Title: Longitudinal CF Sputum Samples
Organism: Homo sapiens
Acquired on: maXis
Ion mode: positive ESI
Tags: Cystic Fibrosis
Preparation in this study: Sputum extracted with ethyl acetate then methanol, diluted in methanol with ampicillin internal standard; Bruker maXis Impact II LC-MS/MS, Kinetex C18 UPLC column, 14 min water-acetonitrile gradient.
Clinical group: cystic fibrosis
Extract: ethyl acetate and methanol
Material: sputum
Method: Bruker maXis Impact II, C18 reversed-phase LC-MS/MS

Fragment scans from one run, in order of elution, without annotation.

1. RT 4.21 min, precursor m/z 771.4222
strong (20-100%):
229.1536, 316.1467, 375.2246, 429.2291, 500.2701, 768.4018, 768.7382, 769.3986, 771.4222
weak (0-20%):
86.0959, 387.1842, 482.2664, 502.2794, 710.4054

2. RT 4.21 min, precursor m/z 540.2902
strong (20-100%):
263.1379
weak (0-20%):
86.0943, 120.0796, 129.1007, 136.0739, 159.0925, 173.1281, 201.1189, 215.1352, 229.1544, 230.0779, 249.1204, 264.1422, 284.1231

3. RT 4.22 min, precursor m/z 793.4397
strong (20-100%):
187.1091, 229.1568, 263.1336, 279.1315, 386.1994, 415.2259, 472.2066, 659.3589, 752.3278, 789.4267, 790.4210, 790.8995, 791.0815, 791.4435

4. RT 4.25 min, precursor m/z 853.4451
strong (20-100%):
216.0977, 851.4731, 853.4402
weak (0-20%):
263.1335, 315.1679, 781.7548, 844.1331, 847.7598, 850.4080, 850.4737, 850.6452, 850.9214, 851.1425, 851.4194

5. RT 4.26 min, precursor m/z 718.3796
strong (20-100%):
200.1372, 215.1385, 228.1342, 229.1501, 263.1390, 329.1797, 472.2581
weak (0-20%):
243.1289, 283.1301, 316.1779, 471.2331, 715.3961, 716.2971, 716.4121

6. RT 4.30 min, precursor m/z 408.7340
strong (20-100%):
120.0790, 159.0914, 187.0866, 200.1427, 228.1372, 229.0804, 255.1463, 272.1752, 297.1577, 300.1687, 315.1648
weak (0-20%):
170.0536, 201.0951, 273.1805

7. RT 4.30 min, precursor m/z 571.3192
strong (20-100%):
86.0969, 129.1028, 136.0743, 229.1561, 258.1430, 265.1554, 362.2041
weak (0-20%):
120.0793, 199.1798, 217.1302, 245.1263, 249.1609, 273.1353, 301.1310

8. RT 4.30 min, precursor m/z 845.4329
strong (20-100%):
415.2532, 562.3212, 843.3786, 843.6305, 843.8800, 845.4324
weak (0-20%):
416.2563, 705.2806, 777.8993, 778.3896, 787.3885, 842.9365, 843.1094, 843.4451

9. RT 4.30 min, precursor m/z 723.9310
strong (20-100%):
229.1547, 230.1552, 316.1503, 425.7707, 429.2337, 509.8186, 510.3155, 723.9323
weak (0-20%):
251.1061, 317.1507, 430.2329, 544.2588, 597.3208, 598.3113

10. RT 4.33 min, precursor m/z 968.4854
strong (20-100%):
729.4031, 966.4980, 968.4836
weak (0-20%):
274.0903, 662.8559, 730.4027, 742.4305, 756.3417, 838.4315, 855.5063, 861.1255, 861.3817, 964.5146, 965.4931

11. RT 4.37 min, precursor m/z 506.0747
strong (20-100%):
86.0965, 129.1031, 171.1114, 185.0926, 187.1436, 199.1813, 215.1384, 227.1738, 252.1343, 260.1951
weak (0-20%):
84.0791, 240.1369, 277.1494, 495.3395

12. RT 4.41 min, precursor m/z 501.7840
strong (20-100%):
86.0962, 159.0902, 159.1116, 187.1069, 203.1374, 272.1729, 373.1866
weak (0-20%):
160.0944, 297.1523, 300.1682, 315.1628, 316.1601, 483.2298, 486.2778

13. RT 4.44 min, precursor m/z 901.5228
strong (20-100%):
415.2159, 528.3015, 529.3022, 641.3842, 642.3939, 770.4245, 901.5267
weak (0-20%):
136.0767, 187.1460, 366.1259, 387.2177, 416.2173, 510.2834, 771.4356

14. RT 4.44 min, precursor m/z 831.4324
strong (20-100%):
831.4329
weak (0-20%):
215.1386, 229.1548, 526.2383, 561.2523, 600.3009, 601.3157, 615.3491, 702.3542, 712.8756, 828.4485, 828.9362, 829.3317, 829.4526

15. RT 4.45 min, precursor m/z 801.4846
strong (20-100%):
212.1023, 428.2486
weak (0-20%):
120.0806, 132.1023, 197.1272, 213.0833, 243.1357, 261.1565, 311.1706, 411.2263, 415.2121, 429.2531, 684.4120, 801.4816

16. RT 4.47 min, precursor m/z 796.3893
strong (20-100%):
229.1536, 312.1914, 437.2050, 568.2463, 572.2750, 682.3557
weak (0-20%):
136.0754, 438.2014, 492.2509, 540.2521, 547.2941, 569.2504, 794.4348, 796.3821

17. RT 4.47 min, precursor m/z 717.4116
strong (20-100%):
358.2177, 717.4096
weak (0-20%):
129.1009, 263.1357, 359.1765, 360.2157, 440.2805, 471.2946, 472.2578, 473.2648, 487.2529, 571.3217, 587.3087, 600.3397

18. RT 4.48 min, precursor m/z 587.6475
strong (20-100%):
120.0812, 197.0928, 214.1181, 229.1552, 263.1380, 276.1352, 329.1441, 397.2086, 398.2117, 414.2349, 517.3081
weak (0-20%):
215.1376, 217.1370, 330.1491

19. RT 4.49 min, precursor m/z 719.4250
strong (20-100%):
229.1535, 246.0913, 358.2125, 359.1734, 440.2816, 472.2571, 473.2577, 554.3036, 571.3243, 572.3268, 600.3434, 717.4111, 717.7417, 719.4296

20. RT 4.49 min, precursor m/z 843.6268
strong (20-100%):
328.1950, 415.1893, 539.2834, 633.3387, 729.3870, 840.3854, 840.4402, 841.4409, 843.6235
weak (0-20%):
559.3466, 838.6411, 840.2000, 840.9533, 841.9611

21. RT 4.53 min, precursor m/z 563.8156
strong (20-100%):
159.0906, 173.1293, 198.1289, 201.1190, 203.1361, 225.1256, 229.1556, 302.1578, 312.1606, 335.1419, 351.6945, 354.1639, 355.2364, 452.2595

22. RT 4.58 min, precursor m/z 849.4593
strong (20-100%):
574.2946, 849.4609
weak (0-20%):
249.1270, 575.2963, 725.4055, 790.9247, 791.4328, 808.0118, 815.4766, 816.4715, 840.4403, 845.4358, 846.9542, 847.4418

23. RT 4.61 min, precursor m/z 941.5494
strong (20-100%):
487.2320, 583.2865, 600.3120, 685.4044, 696.3806, 697.3839, 713.4043, 714.3945, 938.4946, 941.5495
weak (0-20%):
153.1107, 245.1044, 283.1373, 665.3589

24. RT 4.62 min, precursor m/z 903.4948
strong (20-100%):
441.2719, 588.3337, 589.3456, 903.5013
weak (0-20%):
199.1811, 274.0927, 342.1969, 477.2631, 633.3723, 682.3105, 684.3483, 716.5992, 778.2989, 843.4675

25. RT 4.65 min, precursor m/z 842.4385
strong (20-100%):
576.3026, 842.4421
weak (0-20%):
132.1006, 279.1662, 355.1875, 389.2249, 536.2798, 577.3273, 694.8353, 696.3663, 759.8925, 760.3997, 839.9387, 840.4528

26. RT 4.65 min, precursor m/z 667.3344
strong (20-100%):
173.1270, 201.1234, 428.2881
weak (0-20%):
120.0798, 136.0749, 213.0875, 229.1577, 429.2910, 443.2544, 507.7724, 591.3442, 659.0422, 659.7037, 665.3771

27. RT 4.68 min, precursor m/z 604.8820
strong (20-100%):
86.0975, 229.1536
weak (0-20%):
132.1008, 136.0748, 159.0943, 187.1445, 200.1360, 228.1730, 229.1176, 243.1334, 279.1758, 300.1541, 551.3536, 594.3359

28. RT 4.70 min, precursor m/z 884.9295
strong (20-100%):
229.1566, 363.1501, 530.2952, 646.8250, 884.9381
weak (0-20%):
334.1670, 449.2298, 626.2826, 791.3616, 825.4030, 832.4166, 856.4001, 876.4259, 882.5165

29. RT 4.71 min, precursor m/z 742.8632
strong (20-100%):
246.0897, 333.1218, 734.3621, 742.8644
weak (0-20%):
104.0548, 288.2015, 417.2384, 435.1722, 462.1776, 480.1898, 564.3165, 579.2568, 677.8084, 733.8550

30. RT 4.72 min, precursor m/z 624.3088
strong (20-100%):
247.1105
weak (0-20%):
86.0977, 110.0693, 120.0768, 121.0832, 157.1742, 185.1623, 200.1373, 213.1597, 248.1130, 383.1701, 487.7671, 622.0331, 624.3102

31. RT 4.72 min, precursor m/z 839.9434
strong (20-100%):
86.0957, 263.1380, 267.1341, 412.2219, 440.2162, 513.2731, 539.2798, 540.2790, 570.8073, 756.9030, 757.4130, 830.4334, 832.8969, 839.9407

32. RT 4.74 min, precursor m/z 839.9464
strong (20-100%):
381.1727, 440.2110, 539.2890, 592.8188, 756.9061, 757.4053, 831.4306, 839.9414
weak (0-20%):
276.1241, 349.1458, 448.2167, 476.2463, 494.2637, 757.9106

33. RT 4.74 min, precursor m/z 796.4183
strong (20-100%):
459.2098, 792.4487, 796.4241
weak (0-20%):
120.0793, 169.1347, 189.0844, 346.1245, 407.7242, 567.3438, 657.8393, 702.3807, 714.3755, 793.1687, 793.4047

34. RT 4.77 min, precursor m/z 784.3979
strong (20-100%):
207.1138, 263.1402, 276.1179, 498.7644, 625.3246, 646.8370, 740.3749, 784.4032
weak (0-20%):
184.0724, 235.1053, 555.2737, 631.3007, 739.8593, 782.4141

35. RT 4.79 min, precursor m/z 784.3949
strong (20-100%):
624.8242, 784.4025
weak (0-20%):
233.1652, 318.1889, 334.1753, 347.1601, 525.2460, 526.2416, 541.3320, 555.2715, 625.3400, 625.8272, 706.3442, 782.5023

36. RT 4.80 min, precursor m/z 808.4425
strong (20-100%):
229.1549
weak (0-20%):
101.0830, 228.1341, 230.1325, 230.1583, 587.7743, 644.3353, 644.8329, 693.8633, 694.3645, 748.4053, 806.3808, 806.4614, 808.4354

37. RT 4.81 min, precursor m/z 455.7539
strong (20-100%):
229.1534, 231.1126, 259.1018, 316.1318, 317.1374, 373.1486
weak (0-20%):
132.0763, 169.1285, 197.1308, 230.1551, 232.1181, 335.1896, 376.2025, 406.7204

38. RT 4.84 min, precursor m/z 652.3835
strong (20-100%):
212.1032, 229.1534, 246.0912, 359.1726, 440.2873, 442.2655, 444.2661, 458.2435, 472.2544, 571.3295, 622.3543
weak (0-20%):
86.0982, 243.1372, 325.1855

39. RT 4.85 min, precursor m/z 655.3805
strong (20-100%):
212.1016, 229.1529, 246.0893, 325.1868, 359.1744, 440.2847, 442.2650, 458.2425, 472.2566, 473.2589, 509.2749, 571.3254, 622.3585
weak (0-20%):
543.3341

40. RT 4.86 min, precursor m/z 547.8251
strong (20-100%):
229.1530
weak (0-20%):
130.0651, 173.1307, 201.1239, 230.1554, 258.1418, 295.1534, 321.1761, 410.2810, 440.2567, 468.2481, 490.2145, 496.3029, 538.2561

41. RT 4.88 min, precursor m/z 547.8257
strong (20-100%):
229.1544
weak (0-20%):
120.0830, 172.1093, 173.1268, 177.1098, 183.1463, 201.1222, 230.1539, 239.1149, 286.1543, 327.1753, 355.0922, 491.2267, 543.2875

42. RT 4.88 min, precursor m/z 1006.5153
strong (20-100%):
1006.5122
weak (0-20%):
287.1387, 328.2238, 366.1419, 436.7228, 516.3158, 595.2968, 746.8286, 866.9353, 923.9496, 929.1076, 930.7839, 1003.4827, 1004.5175

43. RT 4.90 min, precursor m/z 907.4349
strong (20-100%):
907.4430
weak (0-20%):
276.1203, 318.1875, 347.1513, 551.2727, 616.3397, 745.3776, 769.3906, 769.8992, 798.4073, 862.4072, 862.9216, 904.9481, 905.4478

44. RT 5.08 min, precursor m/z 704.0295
strong (20-100%):
120.0809, 174.0854, 202.0812, 229.1538, 331.1371, 349.1508, 448.2192, 660.3567, 698.0269, 704.0232
weak (0-20%):
207.1155, 350.1511, 697.6851, 698.3572

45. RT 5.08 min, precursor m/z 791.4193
strong (20-100%):
605.5487, 606.5517, 789.7499, 791.4207
weak (0-20%):
229.1479, 295.1669, 602.5203, 604.5381, 618.3159, 674.3459, 720.9586, 724.0174, 739.5494, 758.4079

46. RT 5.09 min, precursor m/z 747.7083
strong (20-100%):
104.0526, 246.0900, 747.7141
weak (0-20%):
184.0716, 207.1178, 229.0650, 333.1200, 452.1920, 480.1960, 605.5524, 660.3608, 660.8577, 703.3790, 742.0453

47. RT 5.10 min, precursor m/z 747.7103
strong (20-100%):
104.0541, 246.0893, 333.1160, 747.7094
weak (0-20%):
86.0961, 120.0790, 184.0729, 229.0661, 462.1775, 463.1627, 660.8564, 703.3649, 741.6953, 742.0436

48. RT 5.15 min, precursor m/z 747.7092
strong (20-100%):
246.0900, 333.1190, 747.7057
weak (0-20%):
104.0534, 462.1796, 463.1664, 480.1920, 579.2596, 586.8163, 660.3580, 703.3699, 741.7164, 742.0475, 742.3725

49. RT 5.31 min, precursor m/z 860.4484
strong (20-100%):
216.0992, 267.1276, 381.1771, 494.2635, 604.8172, 613.8223, 670.8690, 777.9115, 778.4126, 778.9078, 851.4460, 851.9429, 852.4427, 860.4495

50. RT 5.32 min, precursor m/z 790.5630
strong (20-100%):
605.5513, 606.5533
weak (0-20%):
191.0389, 246.0987, 266.0960, 277.1391, 338.1181, 594.3364, 603.5378, 607.5521, 711.4426, 719.3481, 786.6871, 788.6165

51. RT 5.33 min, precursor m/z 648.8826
strong (20-100%):
229.1530
weak (0-20%):
86.0948, 120.0809, 230.1559, 315.1714, 342.2369, 357.1750, 405.7431, 428.2439, 442.2657, 450.2478, 470.2625, 471.2597, 646.3510

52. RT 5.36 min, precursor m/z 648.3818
strong (20-100%):
229.1538
weak (0-20%):
217.1129, 228.1324, 230.1550, 287.1703, 315.1668, 342.2378, 457.2796, 470.2601, 485.2663, 598.3505, 599.3515, 623.3326, 640.3686

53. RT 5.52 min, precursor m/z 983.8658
strong (20-100%):
161.0921, 317.1805, 448.2166, 576.3213, 689.4072, 690.4028, 788.4721, 922.0062, 930.8336, 968.4788, 983.8605
weak (0-20%):
901.5533, 902.5579, 954.1938

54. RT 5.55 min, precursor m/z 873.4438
strong (20-100%):
871.4373, 871.7745
weak (0-20%):
104.0482, 143.1166, 175.0899, 203.0832, 260.1078, 345.1930, 346.1938, 373.1896, 374.1934, 504.2380, 831.9315, 873.4334

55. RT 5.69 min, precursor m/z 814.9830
strong (20-100%):
184.0725, 274.0904, 292.1035, 366.1382
weak (0-20%):
204.0860, 627.5400, 629.5615, 630.5516, 630.6136, 632.6334, 646.4068, 714.5121, 758.0867, 812.5406

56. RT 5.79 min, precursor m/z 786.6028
strong (20-100%):
184.0723, 603.5292, 605.5521
weak (0-20%):
135.1171, 149.1304, 185.0775, 229.1538, 274.0818, 341.3078, 476.5555, 602.5233, 604.5315, 606.5617, 786.5992

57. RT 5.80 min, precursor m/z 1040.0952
strong (20-100%):
229.1526, 230.1609
weak (0-20%):
104.0559, 136.0752, 272.1730, 281.1374, 342.2354, 585.3293, 784.4668, 794.8332, 876.9266, 923.0345, 1030.6254, 1036.5382

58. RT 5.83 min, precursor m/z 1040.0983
strong (20-100%):
229.1566, 783.4365, 1040.0939
weak (0-20%):
229.2163, 230.1577, 299.1688, 342.2414, 480.1935, 529.2684, 585.3271, 870.4771, 926.0227, 1031.5872, 1033.5863

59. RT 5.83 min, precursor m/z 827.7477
strong (20-100%):
136.0739, 184.0748, 253.1178, 825.3520, 825.8629
weak (0-20%):
186.0748, 585.7534, 656.2753, 665.3892, 667.3000, 716.8167, 717.3138, 717.8077, 752.3286

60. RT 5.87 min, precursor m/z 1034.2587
strong (20-100%):
217.1180
weak (0-20%):
229.1573, 330.2100, 439.0133, 444.6736, 488.2071, 749.4349, 851.4889, 896.3325, 901.2024, 904.1315, 946.9778, 975.1193, 982.0414

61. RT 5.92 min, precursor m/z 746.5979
strong (20-100%):
184.0724, 605.5504
weak (0-20%):
125.0003, 185.0766, 213.0875, 216.0924, 265.2517, 309.2979, 387.2908, 603.5224, 604.5256, 606.5647, 612.8232, 746.6048

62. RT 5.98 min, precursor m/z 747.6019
strong (20-100%):
184.0725, 605.5471
weak (0-20%):
135.1145, 136.0734, 185.0731, 189.1057, 203.1814, 307.1566, 308.2936, 361.2721, 387.2905, 603.5277, 604.5529, 606.5459

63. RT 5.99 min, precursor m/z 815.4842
strong (20-100%):
184.0728, 274.0919, 366.1397, 813.6857
weak (0-20%):
185.0767, 186.0752, 204.0840, 207.9960, 627.5474, 629.5478, 630.6308, 631.5665, 631.6186, 657.2387

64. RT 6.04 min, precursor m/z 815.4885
strong (20-100%):
184.0732
weak (0-20%):
168.0661, 185.0757, 204.0861, 207.9995, 274.0939, 292.1009, 366.1365, 627.5381, 629.5568, 630.5521, 630.6071, 812.5420, 813.6901

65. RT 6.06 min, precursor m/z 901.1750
strong (20-100%):
229.1557, 627.5369
weak (0-20%):
86.0994, 230.1576, 342.2397, 456.2772, 625.5167, 628.5435, 640.3702, 692.3957, 818.1115, 868.5082, 871.5645, 896.9984

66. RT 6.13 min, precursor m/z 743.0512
strong (20-100%):
184.0719, 415.2088, 437.1911, 438.1964, 603.5306, 605.5469
weak (0-20%):
281.1328, 328.2262, 439.1952, 454.1723, 601.5316, 604.5333, 740.6658, 741.1389

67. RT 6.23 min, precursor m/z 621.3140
strong (20-100%):
361.2690, 362.2752
weak (0-20%):
119.0851, 133.0989, 136.0763, 136.0930, 171.0846, 203.1767, 204.1857, 249.1578, 250.1785, 261.1606, 463.8857, 621.3175

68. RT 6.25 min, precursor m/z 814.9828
strong (20-100%):
184.0727, 366.1367
weak (0-20%):
168.0634, 185.0749, 186.0729, 204.0863, 207.9969, 274.0911, 292.1017, 367.1414, 627.5261, 629.5488, 657.2325, 811.6701

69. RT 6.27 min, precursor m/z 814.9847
strong (20-100%):
184.0722
weak (0-20%):
185.0805, 204.0857, 207.9989, 274.0891, 292.1025, 366.1398, 627.5345, 628.5464, 629.5493, 630.5457, 630.6188, 631.6121, 812.5397

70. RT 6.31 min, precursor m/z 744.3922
strong (20-100%):
184.0727, 603.5291, 605.5499, 606.5522
weak (0-20%):
277.1560, 383.1738, 427.2476, 474.2554, 516.2726, 518.2913, 601.5101, 703.4694, 725.8934, 742.5786

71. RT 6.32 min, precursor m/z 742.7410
strong (20-100%):
136.0766, 184.0714, 601.5228, 602.5125, 603.5353, 605.5484
weak (0-20%):
86.0946, 243.1336, 277.1528, 337.2747, 339.2881, 419.2307, 421.2759, 645.3239

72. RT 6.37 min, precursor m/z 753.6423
strong (20-100%):
337.2709, 361.2715, 362.2744, 387.2917, 611.5406, 612.5353, 613.5596
weak (0-20%):
136.0763, 283.1280, 343.2018, 363.2842, 390.2787, 392.2932, 751.5370

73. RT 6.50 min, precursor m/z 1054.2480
strong (20-100%):
358.1700, 359.1783
weak (0-20%):
325.1577, 341.1433, 471.2629, 478.2894, 502.2894, 550.2869, 585.3329, 725.5480, 918.9484, 944.1392, 990.7028, 1054.2528

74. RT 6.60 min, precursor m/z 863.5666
strong (20-100%):
603.5320, 604.5332, 605.5504, 606.5453
weak (0-20%):
123.1173, 136.0762, 184.0760, 339.2887, 367.1357, 601.5171, 602.5078, 819.0456, 841.9644, 856.6217

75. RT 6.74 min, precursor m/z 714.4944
strong (20-100%):
282.2779, 283.2843
weak (0-20%):
107.0865, 123.0802, 184.0745, 252.2667, 264.2694, 300.2832, 339.2880, 341.3116, 346.1371, 379.1782, 575.5023, 577.5316

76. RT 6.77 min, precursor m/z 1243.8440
strong (20-100%):
454.2890, 455.2986, 496.3382, 497.3456, 605.5511
weak (0-20%):
184.0747, 313.2701, 436.2824, 454.3441, 518.3175, 606.5549, 787.6137, 790.5577, 794.6025

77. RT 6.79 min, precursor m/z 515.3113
strong (20-100%):
104.1067, 459.2467
weak (0-20%):
86.0978, 146.9819, 313.2741, 314.2812, 359.1783, 460.2533, 478.3317, 479.3329, 480.3378, 485.7732, 486.2833, 515.3129

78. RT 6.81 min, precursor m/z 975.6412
strong (20-100%):
496.3394, 497.3406
weak (0-20%):
104.1079, 184.0727, 264.2668, 478.3340, 498.3422, 518.3189, 612.6002, 630.6181, 631.6216, 632.6240, 954.7193, 955.7222

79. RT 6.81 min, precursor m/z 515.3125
strong (20-100%):
104.1066, 459.2467
weak (0-20%):
86.0979, 146.9802, 240.0960, 313.2715, 415.2192, 458.7038, 460.2508, 475.2148, 478.3354, 480.3369, 485.7700, 515.3118

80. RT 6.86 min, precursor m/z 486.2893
strong (20-100%):
313.2733, 314.2774
weak (0-20%):
95.0837, 98.9827, 121.1018, 141.0699, 155.0139, 161.1002, 169.0905, 184.0715, 239.2343, 247.0509, 264.2670, 295.1590

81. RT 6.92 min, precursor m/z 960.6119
strong (20-100%):
339.2879, 480.3070, 481.3108, 482.3580
weak (0-20%):
104.1072, 216.0639, 340.2900, 419.2551, 462.2955, 463.2986, 483.3614, 484.3652, 504.3395, 522.3572

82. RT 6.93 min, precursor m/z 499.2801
strong (20-100%):
184.0730, 339.2865, 459.2469, 475.2120
weak (0-20%):
104.1071, 156.0747, 185.0762, 361.2743, 441.2318, 460.2515, 476.2180, 482.3582, 483.3665, 496.3364

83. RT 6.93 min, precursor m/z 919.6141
strong (20-100%):
339.2878, 438.2967, 462.2976, 480.3068, 481.3111, 482.3589
weak (0-20%):
104.1087, 340.2903, 420.2839, 439.2978, 440.3149, 463.2987, 483.3635, 504.3381

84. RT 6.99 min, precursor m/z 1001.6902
strong (20-100%):
480.3426, 522.3558, 523.3577, 1001.6849
weak (0-20%):
104.1104, 184.0720, 204.0816, 264.2662, 274.0922, 292.1063, 366.1476, 481.3496, 482.3610, 502.3238

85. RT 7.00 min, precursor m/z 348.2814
strong (20-100%):
102.0902, 255.2300, 302.1934, 312.2901
weak (0-20%):
84.0846, 123.1165, 140.1452, 153.0794, 173.1213, 241.1461, 260.1464, 300.1328, 303.1992, 338.3007

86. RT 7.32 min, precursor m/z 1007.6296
strong (20-100%):
341.3049, 342.3058, 482.3198
weak (0-20%):
184.0701, 216.0578, 339.2882, 340.2907, 342.3526, 366.1393, 483.3267, 508.3010, 524.3604, 526.3036, 546.3491

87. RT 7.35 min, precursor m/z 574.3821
strong (20-100%):
184.0728
weak (0-20%):
104.1069, 123.0426, 124.9998, 185.0707, 258.1140, 277.1202, 279.1575, 301.1441, 339.2163, 391.3197, 503.0029, 556.3703, 574.3829

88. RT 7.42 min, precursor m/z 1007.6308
strong (20-100%):
341.3018, 464.3134, 482.3230, 483.3256
weak (0-20%):
184.0718, 342.3103, 421.2702, 466.3215, 484.3276, 508.3159, 524.3727, 525.3676, 526.3021, 527.3152

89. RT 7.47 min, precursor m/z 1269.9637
strong (20-100%):
482.3190, 524.3714, 525.3695, 546.3507, 1269.9712
weak (0-20%):
184.0720, 341.3057, 526.3757, 605.5455, 746.6077, 747.6086, 786.5895, 787.5999, 788.6145

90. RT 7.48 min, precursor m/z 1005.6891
strong (20-100%):
524.3680, 525.3717
weak (0-20%):
122.0700, 361.3114, 366.1381, 487.2884, 526.3745, 546.3501, 662.7699, 664.6218, 682.6268, 716.6399, 785.3643, 1001.5057

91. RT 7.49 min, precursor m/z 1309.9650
strong (20-100%):
524.3709, 1309.9633
weak (0-20%):
366.1309, 368.1552, 525.3766, 605.5571, 612.4017, 662.2675, 741.5664, 783.5709, 786.5980, 787.5975, 810.5860, 828.6949
